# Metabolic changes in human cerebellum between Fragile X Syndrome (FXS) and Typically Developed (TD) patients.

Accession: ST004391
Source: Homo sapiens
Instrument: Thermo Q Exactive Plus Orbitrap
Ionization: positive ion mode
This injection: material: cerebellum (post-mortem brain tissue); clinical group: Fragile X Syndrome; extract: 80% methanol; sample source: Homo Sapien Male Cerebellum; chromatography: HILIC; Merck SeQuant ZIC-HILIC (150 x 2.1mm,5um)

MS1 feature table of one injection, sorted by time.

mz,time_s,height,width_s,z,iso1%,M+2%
258.911,735,2.5e4,17,-,-,-
105.074,735,2.2e4,17,-,-,-
139.087,737,2.8e4,28,-,-,-
241.216,737,1.7e4,10,-,-,-
134.118,738,2.4e4,46,-,-,-
195.138,738,2.3e4,39,-,-,-
238.936,738,2.2e4,41,-,-,-
229.236,738,2.0e4,22,-,-,-
136.087,740,3.4e4,262,-,-,-
212.081,740,3.2e4,93,-,-,-
258.170,740,2.4e4,10,-,-,-
94.066,741,2.5e4,15,-,-,-
157.097,743,2.6e4,64,-,-,-
83.050,743,2.5e4,35,-,-,-
225.185,743,1.9e4,9,-,-,-
137.071,744,1.4e5,22,-,-,-
212.106,744,5.3e4,55,-,-,-
126.103,744,3.1e4,58,-,-,-
156.955,744,2.3e4,19,-,-,-
164.092,744,2.2e4,31,-,-,-
294.227,744,2.0e4,12,-,-,-
159.157,744,1.9e4,29,-,-,-
196.126,744,1.8e4,10,-,-,-
98.060,744,1.6e4,10,-,-,-
230.175,746,2.8e4,7,-,-,-
208.133,746,2.5e4,46,-,-,-
132.077,746,1.8e4,20,-,-,-
146.165,747,8.0e4,71,-,-,-
124.087,747,4.8e4,16,-,-,-
114.055,747,2.7e4,25,-,-,-
137.025,747,2.2e4,10,-,-,-
336.311,747,2.1e4,13,-,-,-
155.047,747,2.0e4,29,-,-,-
250.927,749,6.2e4,343,-,-,-
246.054,749,4.0e4,15,-,-,-
333.169,749,3.8e4,65,-,-,-
138.091,749,3.1e4,36,-,-,-
231.069,749,2.4e4,16,-,-,-
358.201,749,2.3e4,12,-,-,-
182.165,749,2.0e4,33,-,-,-
232.165,750,1.3e5,16,-,-,-
207.051,750,2.4e4,12,-,-,-
258.206,750,2.3e4,19,-,-,-
74.103,750,1.7e4,7,-,-,-
191.103,751,1.6e5,16,-,-,-
191.077,751,1.1e5,20,-,-,-
243.025,751,3.9e4,16,-,-,-
684.202,751,2.7e4,25,-,-,-
252.048,751,2.6e4,12,-,-,-
610.184,751,2.3e4,42,-,-,-
184.133,751,2.1e4,12,-,-,-
203.971,751,2.0e4,12,-,-,-
223.169,751,1.9e4,17,-,-,-
244.059,753,8.9e4,17,-,-,-
169.095,753,4.7e4,16,-,-,-
245.057,753,2.6e4,10,-,-,-
198.185,753,2.5e4,13,-,-,-
216.160,753,2.4e4,33,-,-,-
182.118,753,1.7e4,9,-,-,-
246.181,754,5.1e4,17,-,-,-
225.014,754,3.4e4,13,-,-,-
365.105,754,3.0e4,65,-,-,-
183.186,754,2.4e4,29,-,-,-
212.109,754,2.4e4,16,-,-,-
187.097,754,2.3e4,15,-,-,-
126.066,754,2.1e4,30,-,-,-
536.165,756,2.5e4,17,-,-,-
183.149,756,1.9e4,9,-,-,-
136.112,757,2.2e4,32,-,-,-
256.263,757,2.0e4,17,-,-,-
195.088,757,2.0e4,29,-,-,-
144.066,757,1.6e4,10,-,-,-
160.116,759,2.7e4,78,-,-,-
119.090,759,2.4e4,23,-,-,-
140.082,759,2.4e4,16,-,-,-
141.051,759,2.3e4,23,-,-,-
437.345,759,2.3e4,26,-,-,-
251.201,759,2.1e4,23,-,-,-
164.128,759,2.1e4,29,-,-,-
227.164,762,2.5e4,7,-,-,-
120.102,763,2.5e4,48,-,-,-
216.878,763,2.0e4,20,-,-,-
156.955,763,1.9e4,6,-,-,-
147.055,765,3.2e4,248,-,-,-
182.009,765,2.6e4,62,-,-,-
187.108,765,1.9e4,17,-,-,-
768.966,766,4.3e4,10,-,-,-
182.190,766,2.4e4,16,-,-,-
399.250,766,2.1e4,10,-,-,-
290.269,766,2.0e4,20,-,-,-
300.217,766,1.8e4,10,-,-,-
344.059,767,1.2e5,10,-,-,-
367.134,767,1.1e5,10,-,-,-
366.041,767,3.5e4,10,-,-,-
708.513,767,3.2e4,65,-,-,-
174.112,767,3.1e4,52,-,-,-
304.066,767,2.7e4,7,-,-,-
94.066,767,2.6e4,33,-,-,-
107.967,767,2.1e4,19,-,-,-
125.082,769,2.7e4,32,-,-,-
